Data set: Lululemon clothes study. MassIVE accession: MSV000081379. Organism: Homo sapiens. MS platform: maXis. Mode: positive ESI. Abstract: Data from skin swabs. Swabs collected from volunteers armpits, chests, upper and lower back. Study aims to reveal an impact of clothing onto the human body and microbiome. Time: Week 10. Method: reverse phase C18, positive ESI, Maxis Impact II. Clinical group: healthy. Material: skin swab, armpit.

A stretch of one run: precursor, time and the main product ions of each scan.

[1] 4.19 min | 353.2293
169.089	22.5
210.164	21.7
220.094	22.5
223.127	23.3
238.122	26.7
245.068	26.7
246.123	37.5
267.205	25.8
287.121	27.5
293.159	30.0
302.219	29.2
317.225	25.0
319.201	30.8
333.202	41.7
335.183	25.0
351.176	22.5
351.218	28.3
353.228	100.0

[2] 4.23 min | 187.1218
112.126	25.0
114.946	24.2
163.965	12.5
168.093	17.5
173.121	20.0
187.119	100.0

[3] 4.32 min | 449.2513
147.083	20.7
171.102	26.2
189.115	51.2
197.132	23.8
222.099	20.1
227.130	50.6
245.143	40.8
366.444	25.6
397.224	22.6
398.226	40.8
405.168	28.1
414.270	20.1
415.235	100.0
416.244	20.1
431.236	26.8
434.262	20.7
447.287	25.6
449.245	62.2

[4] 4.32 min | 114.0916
113.985	10.8
114.092	100.0

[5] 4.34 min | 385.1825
115.057	8.7
123.117	7.1
149.136	7.9
153.060	7.4
171.089	8.4
171.107	9.8
205.122	8.2
207.103	9.0
223.136	14.5
230.169	8.7
236.114	10.3
245.062	9.0
245.090	7.7
248.080	7.7
301.095	8.4
381.124	7.7
383.148	9.2
385.183	100.0

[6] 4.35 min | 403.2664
171.103	13.8
195.068	11.8
205.050	12.6
214.067	16.9
219.138	11.4
227.127	26.0
231.119	13.8
245.096	11.4
285.130	11.8
306.154	11.0
310.087	11.4
355.096	16.1
365.369	11.0
369.235	14.6
378.140	11.4
385.222	36.6
401.731	11.4
403.267	100.0

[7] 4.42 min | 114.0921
113.094	13.3
113.896	12.4
114.055	17.1
114.072	13.8
114.092	100.0

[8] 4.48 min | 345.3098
97.067	7.3
97.106	6.5
111.045	9.6
119.061	8.0
121.099	7.5
157.108	9.6
165.128	9.6
183.066	8.0
190.117	6.7
240.176	7.3
240.233	100.0
240.264	9.8
241.237	43.0
242.245	12.7
246.190	7.3
277.174	8.0
315.657	8.0
345.311	92.5

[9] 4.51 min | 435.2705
109.105	8.1
121.101	8.7
157.095	8.4
163.117	8.7
171.105	11.3
183.138	8.1
189.140	7.8
223.100	8.7
231.122	9.0
243.121	8.4
277.183	17.4
299.136	9.3
307.096	10.4
329.176	10.7
431.673	8.1
433.208	13.0
433.254	20.6
435.273	100.0

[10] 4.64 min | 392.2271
113.001	16.4
113.041	14.6
113.061	100.0
113.094	13.2
165.091	12.3
185.108	16.8
195.116	12.3
199.027	11.8
209.137	11.8
236.065	10.5
236.108	18.2
240.232	11.4
267.163	15.9
377.269	11.4
384.182	13.6
390.181	11.4
390.209	16.8
392.227	30.4

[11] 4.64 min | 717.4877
182.056	9.3
208.070	8.4
240.232	100.0
241.240	19.1
270.243	11.6
271.249	7.8
307.262	8.4
307.289	11.0
343.296	44.1
344.256	8.1
344.300	20.3
345.303	8.4
351.212	8.1
365.277	44.6
501.134	9.6
529.811	11.3
535.898	10.4
715.588	11.9

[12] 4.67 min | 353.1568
109.100	9.5
114.051	10.0
114.071	9.5
116.066	10.8
155.104	9.5
161.093	13.3
185.987	10.0
225.002	10.4
311.131	14.1
315.250	15.4
317.169	12.5
318.703	13.3
335.245	11.2
338.230	10.0
339.220	11.2
345.066	14.1
351.163	10.8
353.159	100.0

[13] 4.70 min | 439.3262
99.044	13.1
99.084	12.0
117.093	23.5
131.108	100.0
132.109	21.6
149.109	15.8
175.132	12.0
189.147	34.7
197.110	11.2
216.083	12.4
251.182	12.7
307.204	13.1
318.283	13.5
329.125	12.4
341.130	12.0
348.217	12.7
437.229	14.3
439.325	38.2

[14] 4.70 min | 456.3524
117.096	23.8
125.096	21.2
131.107	100.0
134.042	20.5
173.140	24.5
175.129	33.1
176.135	22.5
189.151	55.0
223.059	23.2
299.142	21.2
439.287	26.5
439.328	97.4
440.275	21.9
440.331	23.2
441.248	47.0
441.314	27.8
442.246	21.2
456.354	92.0

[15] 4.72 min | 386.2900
94.072	10.1
103.046	9.8
173.132	11.8
180.105	11.5
183.179	10.8
195.102	15.3
221.156	10.5
223.139	10.5
241.107	12.2
266.240	19.5
284.260	27.2
285.265	16.0
319.087	10.1
323.202	10.5
360.173	14.3
365.213	14.6
369.209	10.5
386.290	100.0

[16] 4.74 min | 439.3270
117.085	16.6
131.107	100.0
132.107	17.1
144.103	15.2
189.148	41.7
207.209	15.2
209.117	15.2
233.169	15.2
239.092	15.2
240.226	15.6
260.133	15.6
284.283	14.7
328.219	18.0
336.296	17.1
377.239	15.6
423.240	20.8
437.254	17.1
439.332	21.3

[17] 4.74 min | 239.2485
97.027	16.8
99.082	21.1
113.060	10.6
113.098	11.8
117.091	17.4
125.111	6.8
162.104	9.3
193.124	13.7
207.075	15.5
219.118	26.7
220.174	11.2
220.795	15.5
223.074	14.3
237.113	16.8
239.250	100.0

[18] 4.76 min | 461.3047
180.111	8.6
201.134	9.6
211.172	8.6
229.119	9.3
231.067	9.6
233.121	9.3
238.122	8.3
263.173	9.6
273.113	8.9
321.007	8.6
321.171	10.9
334.180	9.3
349.150	10.6
418.211	11.3
422.294	8.9
427.338	9.3
459.386	8.9
461.308	100.0

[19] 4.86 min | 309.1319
99.076	16.3
103.078	17.0
106.076	17.0
116.113	24.2
123.095	17.0
171.102	19.0
173.155	20.3
191.106	19.6
209.117	51.6
209.189	19.0
223.202	22.9
237.113	39.2
264.063	17.7
287.158	17.0
291.232	17.7
293.210	28.1
307.194	17.0
309.132	100.0

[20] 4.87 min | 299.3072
109.071	33.3
114.092	20.7
115.051	23.4
135.121	27.0
139.113	30.6
176.995	27.0
186.093	36.0
195.088	22.5
197.116	26.1
229.032	22.5
241.184	31.5
254.209	27.0
254.247	100.0
264.977	22.5
280.264	32.4
282.186	27.9
282.242	22.5
299.306	91.9

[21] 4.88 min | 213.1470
109.102	46.0
127.077	42.8
140.056	31.7
150.069	46.0
156.083	27.0
170.098	55.6
171.104	47.6
184.080	30.2
184.113	36.5
186.134	100.0
187.130	41.3
188.106	44.4
197.077	46.0
198.090	41.3

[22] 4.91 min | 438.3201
99.082	42.4
121.099	26.3
144.063	24.6
145.107	32.2
163.114	24.6
184.115	25.4
189.091	26.3
189.126	25.4
217.167	25.4
255.095	24.6
259.221	25.4
320.300	30.5
322.225	24.6
323.223	34.7
407.163	53.4
408.164	24.6
436.276	66.1
438.320	100.0

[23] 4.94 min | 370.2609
143.086	15.5
165.122	15.0
167.111	25.5
177.106	15.5
195.176	16.0
229.194	15.0
238.212	100.0
266.250	15.5
298.189	29.0
301.170	15.5
327.220	20.0
341.233	80.5
342.235	39.0
343.233	59.0
344.254	15.5
344.991	17.0
368.278	31.0
370.263	46.5

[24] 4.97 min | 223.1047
75.002	100.0
76.996	21.6
90.013	43.9
104.031	26.6
118.043	22.3
133.024	25.2
145.071	33.8
152.064	24.5
154.074	23.7
161.048	20.1
161.101	18.7
165.112	23.0
174.088	38.1
202.105	96.4
202.158	19.4
203.113	28.1
204.099	19.4
205.116	23.7

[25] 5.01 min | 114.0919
96.082	11.5
114.091	100.0

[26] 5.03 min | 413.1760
99.084	5.9
104.026	16.9
106.023	28.9
118.041	61.7
119.045	8.0
120.039	100.0
120.065	5.0
121.044	10.7
129.069	13.0
147.080	7.4
240.232	12.1
306.163	33.8
307.167	6.5
308.159	27.7
309.162	9.3
335.221	5.3
411.178	90.6
413.175	26.1

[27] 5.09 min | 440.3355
85.055	6.2
99.081	10.8
111.083	6.0
135.118	7.0
147.116	6.8
217.073	6.8
244.208	11.6
279.040	7.6
290.111	6.2
304.122	8.4
319.278	6.4
322.311	10.0
330.158	6.6
338.301	10.4
340.321	16.8
409.176	6.2
411.196	6.4
440.336	100.0

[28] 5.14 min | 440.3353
97.066	27.5
109.058	33.9
153.091	30.3
161.139	35.8
187.126	24.8
191.119	26.6
191.144	30.3
215.129	32.1
233.082	29.3
239.125	24.8
322.305	77.1
333.187	30.3
336.295	24.8
338.304	55.0
340.317	100.0
423.315	30.3
438.322	31.2
440.334	40.4

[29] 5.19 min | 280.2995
179.054	12.2
280.297	100.0

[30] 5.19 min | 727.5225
99.048	4.1
177.058	4.1
227.131	3.8
261.142	3.8
268.205	3.8
268.263	40.8
269.264	13.4
290.251	3.8
313.268	6.6
313.321	100.0
314.322	26.7
367.294	3.8
371.326	9.8
394.316	4.5
513.352	4.1
572.250	5.0
575.470	4.0
689.406	4.0

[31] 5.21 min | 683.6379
123.084	3.6
127.054	3.0
211.210	3.4
268.133	2.7
268.263	100.0
268.326	2.6
269.268	28.1
270.265	2.5
271.279	2.8
335.307	2.8
336.310	2.5
371.327	73.7
372.332	25.2
393.309	16.9
394.313	9.0
395.321	3.1
475.298	2.8
681.122	2.7

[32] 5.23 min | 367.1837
109.100	2.7
119.087	3.0
134.106	2.4
147.129	2.4
165.027	2.6
165.049	6.3
166.043	2.7
166.998	3.6
167.046	5.4
179.112	3.4
231.170	3.7
268.262	100.0
288.154	3.0
291.211	3.7
296.126	2.4
348.243	2.5
351.196	2.4
367.181	23.8

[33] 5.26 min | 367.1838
115.116	29.6
116.116	33.5
117.093	22.4
123.121	23.7
148.048	24.3
165.049	32.9
173.155	26.3
174.164	24.3
193.118	23.7
207.136	21.7
233.079	21.7
268.263	100.0
307.263	25.7
311.203	21.1
365.128	22.4
365.192	33.5
365.282	32.9
367.181	90.8

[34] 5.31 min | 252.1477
93.082	9.3
101.058	13.3
154.158	8.5
173.038	14.1
173.090	15.7
174.091	24.2
191.056	17.7
194.055	12.1
202.103	13.3
203.111	26.2
209.068	9.7
223.082	10.1
223.127	8.9
231.093	8.9
231.126	39.1
247.078	9.7
249.101	8.5
252.147	100.0

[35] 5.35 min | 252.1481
109.106	12.4
117.089	7.9
145.073	14.9
154.068	11.7
173.051	14.0
173.085	8.6
174.092	48.2
183.085	8.3
192.068	8.6
202.107	8.9
203.110	9.8
204.114	10.5
231.124	41.6
233.125	8.9
235.210	8.6
247.084	8.3
249.101	9.2
252.149	100.0

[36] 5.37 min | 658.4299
117.093	3.2
225.218	3.3
278.283	11.1
288.270	2.6
290.285	3.5
306.279	5.2
308.294	35.9
309.298	11.2
326.305	16.8
327.311	3.3
344.316	100.0
345.321	17.4
346.323	2.6

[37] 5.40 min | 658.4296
117.093	20.5
195.035	11.5
242.259	13.4
275.185	11.8
278.281	14.0
283.018	11.8
294.230	11.8
298.126	12.4
308.263	14.3
308.297	46.0
326.289	33.2
339.111	18.9
344.315	100.0
345.313	17.1
346.327	13.4
347.333	12.7
356.169	13.0
377.195	11.5

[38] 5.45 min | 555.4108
110.103	30.1
117.080	28.3
131.108	100.0
132.110	51.3
159.168	33.6
170.121	28.3
189.149	71.7
190.156	46.9
227.125	31.0
229.125	29.2
267.146	30.1
282.275	30.1
283.213	29.2
284.203	28.3
305.180	30.1
338.111	29.2
451.753	30.1
553.323	38.9

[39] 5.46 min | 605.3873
97.057	14.8
107.081	18.7
227.128	15.3
240.131	13.8
282.205	13.8
289.190	15.3
300.289	18.2
317.169	14.8
319.226	21.2
320.123	17.7
375.230	14.8
379.250	18.2
381.193	14.3
418.232	26.6
545.377	15.3
583.231	19.2
587.339	23.2
605.386	100.0

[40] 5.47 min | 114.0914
113.986	15.8
114.093	100.0
114.134	20.3
114.251	15.8

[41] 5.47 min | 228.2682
111.119	22.2
127.115	24.6
148.043	20.6
149.065	10.3
152.152	21.4
159.123	21.4
167.137	14.3
181.085	24.6
209.114	19.8
210.158	20.6
228.270	100.0

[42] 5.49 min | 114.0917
112.010	17.4
114.091	100.0

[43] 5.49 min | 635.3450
101.066	11.2
175.113	10.3
210.120	10.6
243.108	10.3
249.112	16.6
267.171	11.6
293.186	11.2
321.236	11.6
337.102	12.5
417.231	13.7
427.273	11.9
475.228	15.3
487.269	10.3
593.297	10.3
633.292	11.9
633.391	13.7
633.435	17.2
635.338	100.0

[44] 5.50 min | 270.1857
85.064	5.0
95.013	6.1
95.085	6.3
99.044	5.9
123.077	7.0
151.149	5.6
153.069	4.7
164.104	4.8
168.086	6.5
196.124	4.7
227.128	6.3
235.203	5.2
240.141	14.3
242.150	4.7
251.157	4.7
252.199	5.0
268.302	7.0
270.185	100.0

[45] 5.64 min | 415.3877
119.088	17.5
145.099	18.1
160.093	30.6
173.137	21.9
177.095	15.6
185.086	24.4
197.865	20.0
257.051	22.5
259.169	16.2
270.106	31.2
296.295	100.0
297.293	32.5
371.661	17.5
381.165	17.5
395.239	19.4
399.239	19.4
413.290	18.1
415.387	62.5

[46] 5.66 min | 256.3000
121.094	6.1
123.119	7.0
139.112	6.4
163.142	6.1
181.165	5.3
191.183	4.0
217.070	5.1
219.182	5.1
219.209	6.4
221.197	4.4
237.221	5.5
239.163	5.9
256.299	100.0

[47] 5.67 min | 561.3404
93.070	8.8
125.098	8.3
136.085	10.7
143.103	6.9
193.085	8.6
258.164	7.4
320.197	8.3
344.271	7.8
349.143	8.8
372.211	7.4
385.217	10.4
433.295	8.6
442.057	7.6
487.246	7.4
515.207	10.0
543.338	9.5
559.319	8.8
561.340	100.0

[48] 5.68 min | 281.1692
133.047	11.1
154.076	16.6
171.030	18.9
174.088	34.5
184.077	10.5
191.052	12.2
203.112	63.5
211.068	13.8
215.064	11.1
222.140	11.8
225.092	10.8
231.090	13.5
232.133	18.2
247.088	18.6
249.101	13.5
252.149	10.5
267.113	10.5
281.170	100.0

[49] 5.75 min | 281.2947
91.057	11.0
155.107	12.8
169.074	12.3
173.054	14.2
183.101	14.2
199.084	9.6
211.144	4.6
215.048	11.9
240.267	11.0
245.200	11.4
263.200	4.6
265.197	5.0
271.143	11.4
281.296	100.0

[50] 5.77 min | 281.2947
93.086	10.2
117.040	15.7
125.125	13.9
133.093	10.8
147.117	20.5
167.109	13.3
188.155	7.8
228.189	12.6
229.191	19.3
240.275	10.8
247.205	10.8
255.092	12.6
260.146	22.9
263.177	8.4
264.153	8.4
281.294	100.0

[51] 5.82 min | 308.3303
97.102	11.7
110.075	3.2
143.110	14.4
155.104	11.2
170.922	11.2
180.092	17.0
180.193	8.0
189.107	5.3
193.159	16.0
193.198	20.2
201.131	13.8
220.124	14.9
274.213	10.6
275.154	9.0
291.198	11.2
291.252	12.8
306.687	20.7
308.328	100.0

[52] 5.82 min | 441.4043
117.093	21.9
153.092	32.8
175.068	32.8
180.052	31.2
185.113	32.8
190.168	21.1
193.157	21.1
247.240	21.9
267.146	28.1
322.310	100.0
323.307	54.7
339.322	28.1
363.252	33.6
380.214	21.9
389.269	25.0
395.248	21.1
419.348	21.1
441.408	57.8

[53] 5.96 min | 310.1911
91.058	8.1
115.004	9.1
154.062	9.6
173.051	15.1
174.089	8.6
194.069	10.6
203.109	33.8
209.074	15.4
231.091	8.6
232.108	7.1
232.133	17.4
271.112	9.1
289.134	10.6
289.176	7.3
292.208	10.4
307.139	9.9
308.334	12.1
310.191	100.0

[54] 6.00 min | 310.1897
109.100	9.1
111.116	8.5
133.015	12.9
174.087	11.3
191.063	9.1
203.113	21.7
205.105	9.1
209.068	12.3
221.192	8.8
231.089	12.6
232.119	12.6
232.139	9.4
249.103	16.4
253.105	12.3
261.152	11.6
291.191	8.8
308.330	19.8
310.192	100.0

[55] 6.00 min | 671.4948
117.090	11.1
131.107	100.0
132.112	10.1
135.118	6.2
163.109	5.6
175.132	14.1
189.148	41.3
189.203	6.0
207.161	9.8
233.180	5.7
247.191	16.5
265.204	6.8
305.235	7.5
323.155	5.6
368.268	7.4
603.411	10.2
604.408	5.7
671.500	12.0

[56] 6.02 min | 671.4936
101.091	6.0
117.091	6.8
131.107	100.0
132.109	9.4
149.117	4.2
175.129	4.5
189.148	48.1
190.152	6.5
207.158	12.5
233.175	3.8
247.191	14.2
248.191	3.5
305.231	5.1
309.229	3.8
349.253	4.4
367.267	5.3
483.355	3.9
671.497	17.1

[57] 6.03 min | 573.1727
81.073	10.1
91.055	9.7
187.110	10.5
201.160	10.8
204.057	10.5
233.069	10.8
246.139	10.1
257.186	11.9
264.238	12.3
292.297	11.6
297.169	11.2
302.091	13.4
307.264	11.2
311.260	12.3
365.132	18.4
428.690	11.2
515.185	10.1
573.174	100.0

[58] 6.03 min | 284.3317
98.103	11.3
125.101	12.2
129.135	15.5
155.129	13.6
165.104	12.2
189.085	14.6
191.183	13.6
214.120	15.0
240.229	14.1
241.243	10.8
243.090	11.7
243.285	13.6
252.943	15.0
256.137	7.0
265.216	9.4
266.213	12.2
269.149	8.5
284.330	100.0

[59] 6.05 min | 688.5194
101.058	13.6
131.107	50.8
139.075	14.0
162.104	16.4
163.041	14.0
175.137	13.2
189.145	21.6
190.148	14.0
247.187	22.0
298.218	14.4
339.675	14.0
365.134	14.0
435.085	17.6
445.263	18.8
552.277	15.2
671.498	19.6
685.420	18.0
688.517	100.0

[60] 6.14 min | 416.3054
101.098	17.2
115.075	20.7
117.093	90.4
118.096	37.4
131.088	19.7
151.100	15.1
163.074	15.7
175.132	48.5
176.139	25.2
203.142	24.7
233.174	46.0
269.196	16.2
291.219	24.2
319.285	100.0
320.289	35.4
369.253	17.2
399.254	16.7
414.342	16.2

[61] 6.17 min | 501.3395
109.100	9.8
133.086	8.5
153.091	11.1
161.096	10.4
204.999	8.5
212.201	8.2
251.049	10.1
299.273	10.4
329.204	9.2
409.230	9.5
419.179	11.1
436.284	9.2
437.254	8.9
437.492	8.9
499.187	9.8
499.265	11.1
499.302	15.5
501.337	100.0

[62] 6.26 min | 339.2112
107.089	12.8
152.061	12.5
174.092	28.4
203.110	18.8
205.072	16.0
227.081	18.2
228.092	11.2
229.074	15.6
231.089	16.9
232.131	31.3
249.103	12.1
261.150	16.6
283.147	33.9
289.135	10.5
296.297	18.2
307.143	15.3
310.192	15.0
339.213	100.0

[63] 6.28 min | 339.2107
115.072	11.9
173.046	16.9
176.979	12.8
189.000	13.2
191.056	18.1
194.106	15.2
203.109	30.4
204.096	13.2
227.085	22.2
232.137	12.3
239.141	13.2
283.146	51.0
284.146	21.0
289.137	29.6
296.299	11.9
310.185	13.6
337.231	12.8
339.211	100.0

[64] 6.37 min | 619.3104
103.078	2.8
133.087	7.9
177.112	3.1
237.071	3.3
239.089	4.0
265.166	2.3
283.177	2.8
331.178	2.3
419.280	2.3
427.303	2.8
447.287	2.3
499.357	17.2
500.369	5.0
516.363	3.2
539.365	3.5
539.414	14.7
540.425	6.8
619.312	100.0

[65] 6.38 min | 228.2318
109.106	12.5
119.083	11.9
131.100	13.1
147.117	13.1
149.100	17.0
157.122	11.9
168.885	3.4
191.109	15.9
195.139	8.0
207.066	13.1
221.892	17.6
228.233	100.0

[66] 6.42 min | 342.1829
92.019	3.7
99.082	4.3
104.026	7.3
120.043	3.6
177.135	4.0
192.137	3.4
207.149	3.4
225.151	4.1
240.115	4.3
240.236	7.7
246.185	5.7
266.176	3.9
267.173	4.5
274.179	8.0
296.297	5.6
298.206	3.9
310.149	4.8
342.182	100.0

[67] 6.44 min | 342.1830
104.026	8.2
106.030	3.6
149.087	3.4
161.095	3.1
175.117	3.3
178.170	3.4
181.001	3.6
200.110	2.9
240.117	3.1
240.232	10.4
246.184	4.9
278.211	2.9
282.151	2.8
284.161	2.8
296.295	4.6
297.303	4.4
310.160	5.7
342.182	100.0

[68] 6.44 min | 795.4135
117.091	1.4
177.110	3.1
239.085	1.9
287.142	2.2
411.315	1.6
437.275	1.3
455.310	1.3
515.346	1.4
627.397	1.6
631.438	1.8
675.463	14.9
676.468	5.2
677.470	1.9
693.472	5.1
694.476	14.8
695.477	6.5
715.521	6.8
795.414	100.0

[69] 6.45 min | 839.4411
191.141	1.7
239.080	1.6
282.141	1.7
288.157	1.5
311.227	2.2
473.211	1.6
497.342	1.5
719.490	14.2
720.448	2.7
720.495	7.2
721.501	2.9
737.506	6.5
738.410	2.9
738.509	13.4
739.511	8.6
740.513	6.7
759.546	2.6
839.436	100.0

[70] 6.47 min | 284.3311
107.085	3.8
121.103	6.3
130.121	5.7
141.126	6.1
143.003	4.0
165.089	4.6
240.186	4.2
240.229	6.3
247.224	4.8
251.075	2.7
255.239	7.5
265.216	3.3
265.739	5.0
266.255	4.8
272.163	5.0
284.331	100.0

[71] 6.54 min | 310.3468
95.097	5.4
96.131	1.3
97.094	5.4
173.011	4.5
190.998	3.2
243.102	5.0
268.260	4.3
277.215	4.5
305.148	6.0
310.345	100.0

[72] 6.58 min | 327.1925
137.130	56.1
183.076	85.3
186.204	53.6
187.004	70.7
189.008	58.5
191.021	61.0
236.058	53.6
248.042	56.1
249.015	53.6
249.059	78.0
249.175	70.7
278.078	56.1
299.262	56.1
307.095	68.3
325.220	61.0
325.328	73.1
325.690	90.2
327.191	100.0

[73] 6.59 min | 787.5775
101.095	16.3
117.091	17.6
131.106	100.0
132.108	20.5
149.116	12.1
175.132	12.4
176.136	11.6
177.116	13.4
189.149	85.5
190.150	16.6
211.027	12.1
233.174	14.7
247.192	28.4
251.182	14.0
292.221	14.5
305.228	17.9
493.331	15.8
787.577	27.1

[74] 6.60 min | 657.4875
115.113	43.5
117.088	27.8
173.154	68.2
231.192	39.2
232.198	12.2
233.173	18.2
249.199	11.1
291.224	11.1
307.252	18.5
349.226	11.1
349.258	11.4
425.319	11.6
435.322	16.2
533.332	10.8
539.411	12.2
597.456	100.0
598.455	55.4
599.460	26.1
